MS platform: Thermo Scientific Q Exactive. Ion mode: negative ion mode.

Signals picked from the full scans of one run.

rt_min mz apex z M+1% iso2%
3.75 146.908 7.7e4 - - -
3.75 85.974 6.6e4 - - -
3.76 87.020 8.7e4 - - -
3.76 252.930 6.3e4 - - -
3.77 98.949 2.2e5 - - -
3.77 143.071 2.0e5 - - -
3.77 136.040 1.0e5 - - -
3.77 245.895 5.4e4 - - -
3.78 190.108 1.4e5 - - -
3.78 223.020 1.2e5 - - -
3.78 169.087 9.3e4 - - -
3.78 214.880 8.7e4 - - -
3.78 106.024 8.0e4 - - -
3.78 191.108 6.8e4 - - -
3.78 299.201 5.5e4 - - -
3.78 225.062 5.0e4 - - -
3.78 325.063 4.1e4 - - -
3.79 212.090 4.3e5 - - -
3.79 119.077 1.9e5 - - -
3.79 231.943 1.3e5 - - -
3.79 243.899 1.3e5 - - -
3.79 207.945 8.9e4 - - -
3.79 162.960 5.7e4 - - -
3.80 99.006 2.4e5 - - -
3.80 108.046 1.0e5 - - -
3.81 143.991 2.5e5 - - -
3.81 190.016 4.9e4 - - -
3.81 118.952 4.2e4 - - -
3.82 204.970 6.5e4 - - -
3.82 127.015 6.4e4 - - -
3.82 183.984 6.3e4 - - -
3.82 145.971 6.1e4 - - -
3.82 316.921 4.7e4 - - -
3.82 307.078 4.4e4 - - -
3.83 100.946 7.3e4 - - -
3.83 226.075 6.2e4 - - -
3.83 105.019 6.0e4 - - -
3.83 130.104 6.0e4 - - -
3.84 118.994 1.8e5 - - -
3.84 149.047 1.1e5 - - -
3.84 159.939 5.7e4 - - -
3.84 203.092 4.1e4 - - -
3.85 140.963 8.4e4 - - -
3.85 127.040 7.4e4 - - -
3.85 85.974 7.2e4 - - -
3.85 170.080 6.0e4 - - -
3.86 119.076 1.6e5 - - -
3.86 239.129 9.1e4 - - -
3.86 96.962 7.4e4 - - -
3.86 297.243 6.5e4 - - -
3.86 199.097 5.3e4 - - -
3.86 170.082 4.8e4 - - -
3.86 313.078 4.6e4 - - -
3.87 118.993 1.5e5 - - -
3.87 181.009 1.4e5 - - -
3.87 158.939 1.3e5 - - -
3.87 183.066 5.4e4 - - -
3.87 249.149 4.4e4 - - -
3.87 120.017 4.1e4 - - -
3.88 151.061 2.3e5 - - -
3.88 147.023 5.7e4 - - -
3.88 82.041 5.6e4 - - -
3.88 252.083 4.1e4 - - -
3.89 132.091 3.2e5 - - -
3.89 214.022 2.1e5 - - -
3.89 119.077 1.9e5 - - -
3.89 101.981 1.3e5 - - -
3.90 119.008 7.4e4 - - -
3.91 128.072 3.0e5 - - -
3.91 149.047 2.9e5 - - -
3.91 185.082 1.1e5 - - -
3.91 160.935 9.3e4 - - -
3.91 86.025 6.8e4 - - -
3.91 259.119 6.8e4 - - -
3.91 188.046 5.4e4 - - -
3.92 131.084 3.0e5 - - -
3.92 148.970 8.9e4 - - -
3.92 188.036 5.7e4 - - -
3.92 149.024 4.5e4 - - -
3.93 137.035 2.2e5 - - -
3.93 206.002 6.9e4 - - -
3.93 305.172 5.4e4 - - -
3.93 186.958 5.3e4 - - -
3.93 141.056 4.9e4 - - -
3.93 330.032 4.5e4 - - -
3.94 131.071 2.7e5 - - -
3.94 230.047 1.4e5 - - -
3.94 139.015 6.6e4 - - -
3.94 152.996 6.1e4 - - -
3.95 118.993 1.8e5 - - -
3.95 133.050 8.2e4 - - -
3.95 140.963 8.0e4 - - -
3.95 85.974 7.7e4 - - -
3.95 100.986 4.6e4 - - -
3.96 150.039 2.5e5 - - -
3.96 233.021 1.0e5 - - -
3.96 105.954 7.5e4 - - -
3.96 93.046 7.3e4 - - -
3.96 223.057 5.6e4 - - -
3.96 176.983 4.9e4 - - -
3.96 148.063 4.2e4 - - -
3.98 122.025 1.1e5 - - -
3.98 86.997 8.3e4 - - -
3.98 149.043 5.1e4 - - -
3.98 269.139 4.6e4 - - -
3.98 273.145 4.2e4 - - -
3.98 74.024 2.1e5 - - -
3.98 322.069 1.6e5 - - -
3.98 119.076 1.6e5 - - -
3.98 213.013 1.0e5 - - -
3.98 278.000 6.8e4 - - -
3.98 243.160 5.7e4 - - -
3.99 215.103 2.6e5 - - -
3.99 235.953 1.4e5 - - -
3.99 181.966 1.3e5 - - -
3.99 181.029 9.3e4 - - -
3.99 278.099 9.3e4 - - -
3.99 259.073 9.2e4 - - -
3.99 201.088 5.1e4 - - -
3.99 496.077 4.3e4 - - -
3.99 268.997 4.2e4 - - -
4.00 384.088 1.7e5 - - -
4.00 191.031 1.7e5 - - -
4.00 275.032 9.4e4 - - -
4.00 229.083 5.3e4 - - -
4.00 227.092 5.2e4 - - -
4.00 310.996 5.2e4 - - -
4.01 362.106 2.8e5 1 13 -
4.01 126.020 2.3e5 - - -
4.01 215.067 7.1e4 - - -
4.01 474.095 6.8e4 - - -
4.01 215.129 6.1e4 - - -
4.01 260.023 5.7e4 - - -
4.01 612.135 5.6e4 - - -
4.01 543.015 5.5e4 - - -
4.01 487.120 4.9e4 - - -
4.01 272.007 4.7e4 - - -
4.01 163.061 4.1e4 - - -
4.02 521.033 9.8e4 - - -
4.02 286.141 8.4e4 - - -
4.02 396.018 7.5e4 - - -
4.02 129.033 6.2e4 - - -
4.02 207.026 5.1e4 - - -
4.02 336.996 5.1e4 - - -
4.02 209.041 4.8e4 - - -
4.02 229.144 4.6e4 - - -
4.02 249.098 4.1e4 - - -
4.03 175.025 3.1e5 - - -
4.03 350.109 2.5e5 - - -
4.03 344.099 9.2e4 - - -
4.03 215.056 4.4e4 - - -
4.03 313.086 4.2e4 - - -
4.04 173.082 1.5e5 - - -
4.04 201.077 6.8e4 - - -
4.04 256.986 6.5e4 - - -
4.04 342.083 5.8e4 - - -
4.04 194.960 5.0e4 - - -
4.04 243.123 4.6e4 - - -
4.05 181.014 2.5e5 - - -
4.05 294.094 2.2e5 - - -
4.05 141.020 1.2e5 - - -
4.05 185.022 1.0e5 - - -
4.05 175.061 8.1e4 - - -
4.05 196.073 6.1e4 - - -
4.06 199.038 3.5e5 - - -
4.06 124.051 3.1e5 - - -
4.06 128.082 1.3e5 - - -
4.06 179.035 8.7e4 - - -
4.06 221.066 8.4e4 - - -
4.06 485.086 8.2e4 - - -
4.06 262.002 7.5e4 - - -
4.06 139.051 6.9e4 - - -
4.06 261.028 6.6e4 - - -
4.06 196.061 5.4e4 - - -
4.06 182.046 5.4e4 - - -
4.06 712.088 4.3e4 - - -
4.06 203.067 4.3e4 - - -
4.07 130.134 3.6e5 - - -
4.07 145.062 7.2e4 - - -
4.07 299.092 5.6e4 - - -
4.07 245.103 4.5e4 - - -
4.08 96.960 1.7e5 - - -
4.08 125.004 1.4e5 - - -
4.08 675.095 9.8e4 - - -
4.08 287.034 7.3e4 - - -
4.08 81.953 4.3e4 - - -
4.09 125.007 2.9e5 - - -
4.09 177.040 8.2e4 - - -
4.09 312.087 7.1e4 - - -
4.09 624.066 6.0e4 - - -
4.09 106.981 5.8e4 - - -
4.09 374.037 5.6e4 - - -
4.09 132.030 5.4e4 - - -
4.10 130.040 4.2e5 - - -
4.10 79.957 3.9e5 - - -
4.10 131.084 2.0e5 - - -
4.10 499.051 1.5e5 - - -
4.11 462.059 2.9e5 1 14 -
4.11 116.929 2.1e5 - - -
4.11 527.133 1.4e5 1 35 -
